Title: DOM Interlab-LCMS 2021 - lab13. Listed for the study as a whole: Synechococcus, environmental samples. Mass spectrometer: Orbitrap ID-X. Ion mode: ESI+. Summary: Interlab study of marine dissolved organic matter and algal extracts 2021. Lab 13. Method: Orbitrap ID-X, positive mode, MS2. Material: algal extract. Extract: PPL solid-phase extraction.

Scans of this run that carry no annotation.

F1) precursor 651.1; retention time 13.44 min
95.2 45
111.2 40
143.2 26
173.5 75
173.5 20
184.3 61
217.3 89
313.6 999
314.6 243
315.6 24
441.8 20
455.8 212
455.8 48
456.8 60
497.8 23

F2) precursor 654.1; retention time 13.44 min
81.2 87
83.1 57
95.2 119
111.2 100
119.2 53
125.2 45
129.2 43
130.1 46
143.2 44
146.8 49
146.9 43
173.5 96
184.3 99
277.4 58
281.8 47
311.6 58
313.6 757
314.6 999
315.6 123
350.8 57
429.5 59
440.7 51
455.8 63
456.8 200
456.8 85
497.8 135
578.7 49
654.0 660

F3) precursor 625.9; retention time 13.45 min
95.2 29
109.2 36
173.5 256
279.5 30
313.6 30
451.7 49
465.7 61
466.7 59
492.7 46
493.7 37
493.7 62
494.8 54
503.7 65
504.7 83
509.7 33
521.8 110
522.8 59
523.8 51
537.8 44
538.8 357
539.8 135
565.8 172
566.8 171
581.9 66
607.9 67
625.9 999
626.0 33
626.0 54

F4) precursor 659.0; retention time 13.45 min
87.1 66
89.1 999
90.2 32
95.2 40
130.2 30
131.2 32
133.2 893
134.2 44
173.5 92
173.5 71
177.3 315
178.3 33
221.4 37
311.6 32
313.6 73
314.6 31
415.7 61
459.7 656
460.7 156
497.8 58
498.8 152
499.8 26
592.1 35
617.9 31
642.1 52
659.0 559
659.1 191
659.2 319

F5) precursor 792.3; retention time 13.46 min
88.0 12
88.0 20
88.1 16
173.5 17
313.6 42
317.5 59
318.5 14
497.8 184
498.8 68
535.8 81
536.8 25
596.0 10
630.1 11
631.1 6
792.3 999

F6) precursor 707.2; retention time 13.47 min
81.2 37
95.2 38
107.2 47
109.2 102
123.2 29
133.2 188
151.3 195
169.3 43
173.5 29
215.3 48
253.4 684
254.4 104
271.4 500
272.4 81
313.6 499
314.6 102
480.9 24
509.9 999
510.9 455

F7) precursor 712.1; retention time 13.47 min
85.1 11
97.1 7
146.9 7
146.9 6
173.5 10
237.3 27
238.4 15
313.6 29
314.6 12
371.4 5
455.6 71
497.8 159
498.8 58
537.0 7
549.9 8
686.0 5
712.1 999

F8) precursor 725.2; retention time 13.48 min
83.2 24
95.2 58
109.2 95
119.2 57
137.2 90
155.3 121
165.3 57
173.3 241
173.5 46
183.3 71
215.3 48
239.5 45
289.5 784
290.5 158
313.6 999
314.6 227
527.9 908
528.9 415
725.2 37

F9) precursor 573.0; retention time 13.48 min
81.2 81
89.1 303
113.1 31
121.2 146
133.2 243
163.3 112
173.5 134
181.3 107
188.1 29
189.9 33
191.3 106
227.4 232
245.4 329
283.4 265
301.5 430
302.5 86
311.6 785
312.6 271
373.6 145
532.0 100
533.0 32
537.9 58
537.9 999
538.9 568
556.0 37
572.9 69
573.0 54

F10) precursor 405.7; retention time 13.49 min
63.8 36
66.8 33
71.2 238
71.5 31
98.8 30
104.2 30
124.8 34
127.2 124
130.0 30
135.5 30
137.5 35
145.3 63
149.2 999
150.2 61
162.9 36
163.1 29
173.5 150
173.5 166
190.2 45
192.0 28
210.9 29
255.5 50
257.4 33
282.5 59
358.1 38
381.4 35

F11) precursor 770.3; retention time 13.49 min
95.2 117
103.8 68
119.2 80
121.2 94
127.9 66
136.9 72
144.5 71
146.8 98
146.9 138
160.1 89
161.3 73
173.1 81
173.5 135
177.6 78
184.9 87
194.0 95
214.1 98
277.5 355
278.5 231
297.4 119
311.6 120
313.6 732
314.6 461
351.6 235
352.6 129
590.1 197
591.1 999
592.1 314

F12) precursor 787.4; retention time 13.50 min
95.2 28
109.2 31
135.3 34
151.3 34
161.3 44
173.5 80
173.5 136
259.5 27
277.5 251
278.5 165
313.6 508
314.6 229
315.6 23
351.6 115
352.6 101
353.6 31
525.7 25
590.1 186
591.1 999
592.1 423
609.1 28

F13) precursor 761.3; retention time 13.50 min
87.1 132
89.1 838
90.2 135
129.0 56
133.2 999
134.2 199
173.5 65
173.5 131
173.5 461
177.3 399
178.3 95
199.0 69
213.1 63
217.5 61
221.4 71
237.3 64
241.2 61
277.1 70
277.5 66
283.5 91
311.6 111
313.6 279
505.9 88
547.9 344
548.9 644
549.9 176
566.0 84
645.0 76

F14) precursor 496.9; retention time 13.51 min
71.2 37
73.1 47
89.1 721
95.2 37
109.2 27
123.2 63
130.2 57
133.2 538
134.2 27
173.5 119
177.3 139
195.3 35
239.4 50
243.4 36
283.5 999
284.5 149
311.6 56
451.8 39
479.8 62
479.9 37
496.9 38
496.9 63

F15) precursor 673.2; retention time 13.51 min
81.2 33
82.1 31
87.1 88
87.9 26
89.1 926
90.2 75
93.9 34
131.2 39
133.2 999
134.2 56
173.5 260
173.5 51
175.3 34
177.3 300
221.4 59
222.0 27
261.9 32
265.4 41
313.2 28
313.6 40
327.5 34
459.7 991
460.7 246
656.1 46
673.1 203
673.2 468

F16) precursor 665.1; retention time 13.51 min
81.2 133
95.2 146
97.1 73
109.2 343
127.2 75
146.8 79
146.8 117
155.3 634
173.3 634
173.5 98
223.8 64
229.4 88
239.5 165
281.5 165
283.5 140
299.4 839
300.4 109
313.6 999
314.6 171
331.6 280
337.6 203
467.8 173
496.8 122
552.9 114
590.4 65
609.0 81
665.1 217
665.2 250

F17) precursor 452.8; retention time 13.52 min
71.2 27
73.1 24
89.1 512
95.2 21
130.2 56
133.2 437
151.2 46
155.2 21
173.5 45
177.3 79
195.3 48
197.4 20
239.4 999
240.4 93
407.7 28
435.8 43
452.8 25

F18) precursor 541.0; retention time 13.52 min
89.1 633
130.2 40
133.2 675
134.2 41
173.5 80
177.3 149
197.4 30
218.3 34
220.3 47
221.4 33
239.4 38
262.4 371
263.4 46
283.5 35
327.5 999
328.5 225
505.9 33
540.9 318
541.0 116
541.1 27

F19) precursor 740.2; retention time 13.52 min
95.2 13
133.2 24
151.3 20
173.5 44
179.3 22
180.3 11
253.4 14
265.4 47
285.5 13
303.5 22
304.5 17
313.6 60
314.6 59
388.8 5
464.4 5
467.8 5
483.7 42
484.7 12
497.8 161
498.8 54
524.9 6
541.9 30
543.0 136
544.0 31
565.0 29
577.9 12
740.2 999
740.5 5

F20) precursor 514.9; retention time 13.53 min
81.2 103
89.1 93
95.2 128
121.2 72
123.2 405
133.2 81
141.2 138
151.2 152
169.3 93
173.5 167
183.3 180
187.3 223
243.4 478
244.4 87
311.6 578
312.6 140
479.8 999
480.8 519
496.9 21
514.8 59
514.9 20
514.9 20

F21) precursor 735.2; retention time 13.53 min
95.2 56
97.1 40
109.2 36
119.2 39
147.2 47
165.3 390
166.3 50
173.5 36
175.2 36
193.3 70
211.3 205
267.4 381
268.4 47
299.4 125
300.4 35
313.6 999
314.6 207
505.9 806
506.9 409
509.0 105
510.0 40
523.9 154
524.9 60
527.0 160
528.0 53
537.9 292
538.9 153
545.0 66

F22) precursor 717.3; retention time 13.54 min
87.1 103
89.1 999
90.2 38
130.2 111
131.2 44
133.2 892
134.2 47
173.5 94
175.3 22
177.3 307
178.3 36
221.4 55
265.4 22
283.5 35
327.5 23
371.6 21
415.7 20
459.7 49
503.8 694
504.8 239
717.3 486

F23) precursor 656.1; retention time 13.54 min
81.2 14
85.1 10
95.2 18
97.1 9
97.2 11
109.2 10
173.5 44
173.6 11
185.2 9
221.3 16
223.3 20
228.9 6
311.6 23
313.6 17
362.0 6
385.8 8
399.6 55
400.6 16
458.8 8
459.8 13
487.2 7
497.8 156
498.8 49
542.5 6
586.0 6
604.1 8
656.0 14
656.1 999

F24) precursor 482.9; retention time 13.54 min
71.2 44
85.2 32
89.1 761
90.2 34
130.2 74
133.2 559
134.2 36
177.3 191
195.3 53
239.4 49
271.5 25
283.5 999
284.5 146
465.8 179
466.8 67
482.9 69

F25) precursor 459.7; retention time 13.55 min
73.1 68
83.2 43
89.1 999
90.2 41
101.2 50
109.2 33
130.2 29
145.3 540
146.3 34
161.3 30
173.5 212
175.2 358
179.3 69
179.9 23
198.2 30
201.2 44
263.3 65
275.3 30
276.5 30
279.3 24
297.1 28
309.6 44
319.4 858
320.5 120
425.7 29
459.7 85
459.8 30

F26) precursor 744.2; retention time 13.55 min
173.5 48
269.4 32
313.6 27
487.7 67
488.7 11
497.8 145
498.8 37
551.0 12
551.1 7
569.1 13
582.0 6
670.1 6
744.1 15
744.2 999

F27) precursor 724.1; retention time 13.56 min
85.1 11
173.5 13
173.5 64
173.6 12
208.1 6
227.4 16
249.4 68
271.2 7
289.5 18
313.6 68
314.6 16
321.8 7
467.7 51
468.7 9
483.8 7
497.8 156
498.8 50
527.9 41
544.7 7
561.9 7
656.1 23
667.1 8
680.1 34
681.1 19
724.1 999
724.2 24

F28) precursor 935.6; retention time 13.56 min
95.2 59
109.2 38
137.3 21
145.2 27
173.5 168
239.5 21
245.5 28
263.5 41
264.5 23
313.6 999
314.6 406
337.6 504
338.6 213
481.0 22
535.7 21
576.1 399
576.1 36
577.1 499
902.4 24

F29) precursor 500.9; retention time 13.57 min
81.2 64
95.2 94
109.2 304
127.2 150
135.3 66
137.2 73
153.3 69
165.3 262
173.5 150
183.3 999
184.3 134
261.5 68
279.5 669
280.5 153
311.6 829
312.6 205
500.8 33
501.0 24

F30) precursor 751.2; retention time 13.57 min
107.2 57
107.2 59
121.2 53
146.8 70
163.3 95
173.5 137
184.3 65
191.3 80
232.2 57
252.1 70
265.4 140
283.4 58
297.5 70
299.6 57
313.6 701
314.6 123
315.5 91
364.3 59
497.8 100
521.9 293
522.9 119
535.9 154
536.9 106
554.0 250
555.0 111
572.0 95
590.1 999
751.2 114

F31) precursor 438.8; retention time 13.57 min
71.2 33
85.2 21
89.1 515
130.2 52
133.2 475
134.2 22
151.2 42
173.5 25
177.3 79
195.3 47
239.4 999
240.4 82
421.8 154
422.8 34

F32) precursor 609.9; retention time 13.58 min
81.2 110
109.2 143
121.2 151
125.2 122
173.5 418
173.5 442
238.1 124
282.6 296
293.5 107
295.5 118
310.6 263
355.4 145
403.3 131
486.7 147
504.8 168
516.8 265
532.8 862
533.8 153
540.2 123
543.9 164
550.8 258
551.8 145
560.8 531
566.1 415
578.8 185
592.9 999
593.9 407
594.0 274

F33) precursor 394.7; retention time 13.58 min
71.2 74
85.2 51
89.1 667
90.2 21
107.2 50
130.2 51
133.2 343
151.2 65
173.5 65
177.3 76
195.3 999
196.3 73
377.7 234
378.7 47

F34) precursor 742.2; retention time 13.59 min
95.2 13
136.9 6
153.2 13
173.5 70
265.0 7
267.4 56
271.1 7
301.3 8
313.6 21
355.7 7
392.0 7
431.7 10
446.9 7
463.8 8
485.7 50
486.7 16
496.1 8
497.8 123
498.8 31
566.0 16
567.0 18
650.8 7
718.4 7
742.2 999
742.3 39

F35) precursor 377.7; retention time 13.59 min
64.0 25
69.1 40
71.2 209
73.1 75
85.2 107
87.1 49
89.1 999
90.2 47
100.1 27
107.2 44
111.2 35
121.2 83
133.2 440
139.2 273
146.8 33
151.2 234
173.5 39
177.3 80
188.0 28
195.3 691
196.3 69
273.1 28
280.0 27
333.6 36
339.9 27
361.7 53
377.6 37
377.7 73

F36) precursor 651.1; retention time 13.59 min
81.2 28
83.2 20
95.2 245
109.2 22
141.2 49
159.3 63
173.5 29
215.3 557
216.3 61
239.5 22
313.6 999
314.6 223
453.8 813
454.8 245
651.1 23

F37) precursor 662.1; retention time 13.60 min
79.1 27
81.2 33
83.2 33
95.2 36
107.2 27
124.2 127
152.3 111
170.3 164
173.5 29
173.5 37
226.4 596
227.4 25
227.4 79
283.5 36
313.6 999
314.6 164
464.8 520
465.8 159
662.1 84

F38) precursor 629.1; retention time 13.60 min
87.1 51
89.1 994
90.2 44
130.2 104
131.2 32
133.2 993
134.2 66
173.5 33
175.3 21
177.3 304
221.4 73
239.4 24
265.4 23
283.5 41
327.5 44
371.6 52
415.7 999
416.7 204
612.1 23
629.1 438

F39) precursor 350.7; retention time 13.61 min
71.2 210
85.2 153
89.1 978
90.2 40
107.2 59
130.2 43
133.2 258
151.2 999
152.3 61
173.5 48
271.5 30
333.6 316
334.6 69

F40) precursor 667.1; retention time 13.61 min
95.2 22
111.2 46
125.2 33
143.2 82
157.2 32
175.3 23
199.3 29
231.4 281
232.4 32
313.6 999
314.6 220
469.8 435
470.8 151
497.8 41
667.1 195

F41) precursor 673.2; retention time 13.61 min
87.1 64
89.1 744
90.2 34
130.2 66
131.2 26
133.2 755
134.2 30
173.5 48
175.3 21
177.3 230
221.4 49
283.5 30
313.6 25
371.6 28
415.6 38
415.7 35
416.6 49
459.7 755
460.7 194
497.8 76
498.8 165
499.8 65
656.1 16
673.1 999
673.2 396

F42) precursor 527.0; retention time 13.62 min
89.1 838
90.2 40
95.2 24
130.2 30
133.2 792
134.2 58
165.3 56
173.5 48
177.3 212
183.3 277
184.3 28
221.4 37
239.4 50
283.5 65
327.5 999
328.5 226
509.9 82
510.9 35
527.0 155

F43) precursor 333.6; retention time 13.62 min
71.2 290
85.2 157
89.1 999
90.2 32
107.2 62
130.2 45
133.2 198
151.2 495
165.2 50
173.5 26
333.7 25

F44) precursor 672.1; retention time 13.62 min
87.1 14
89.1 149
91.1 6
97.1 8
130.2 16
133.2 161
173.5 40
177.3 52
185.2 7
197.3 14
243.3 10
313.6 25
415.6 65
415.7 10
416.6 10
459.7 188
497.8 5
497.8 192
498.8 62
672.1 999

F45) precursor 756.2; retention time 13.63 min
84.0 19
91.1 15
92.1 15
92.7 17
95.2 17
98.5 16
100.1 19
105.7 18
140.0 21
173.5 25
173.5 131
173.5 158
173.6 31
175.1 28
184.5 30
187.0 24
243.7 26
281.4 40
313.6 191
321.5 72
497.8 123
498.8 51
560.0 153
756.2 999

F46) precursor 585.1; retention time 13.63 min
87.1 49
89.1 999
90.2 43
130.2 91
133.2 934
134.2 68
173.5 38
177.3 278
178.3 27
221.4 42
283.5 65
327.5 57
371.6 986
372.6 217
568.0 27
585.1 294

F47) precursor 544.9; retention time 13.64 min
81.2 147
91.1 144
95.2 135
118.9 83
123.1 80
133.2 117
139.2 679
153.2 130
167.2 721
173.5 635
183.3 132
199.3 273
241.3 141
269.5 115
273.4 217
309.5 116
311.6 999
312.6 194
354.0 93
402.3 82
407.5 80
440.1 87
509.9 816
509.9 103
510.9 482
544.9 140

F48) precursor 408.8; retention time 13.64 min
71.2 31
73.1 31
89.1 469
107.2 43
130.2 23
133.2 268
151.2 49
177.3 61
195.3 999
196.3 67
363.7 45
391.7 22

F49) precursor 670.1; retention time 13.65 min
81.2 10
95.2 10
97.1 6
173.5 11
173.5 23
195.3 17
313.6 27
314.6 10
413.6 51
414.6 12
497.8 171
498.8 45
507.9 7
670.1 999

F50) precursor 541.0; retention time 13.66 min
87.1 23
89.1 772
90.2 39
130.2 76
133.2 785
134.2 50
177.3 207
178.3 22
221.4 28
239.4 40
262.4 84
283.5 52
327.5 999
328.5 226
523.9 31
540.9 49
541.0 133

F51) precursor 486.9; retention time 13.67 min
81.2 215
83.2 236
89.1 171
95.2 163
96.2 158
109.2 157
111.2 142
133.2 190
139.2 447
156.3 642
173.5 151
173.5 445
174.3 230
230.4 257
313.6 825
314.6 999
445.0 103
451.8 143
468.8 798
468.9 277
469.8 235
486.8 183
486.9 344
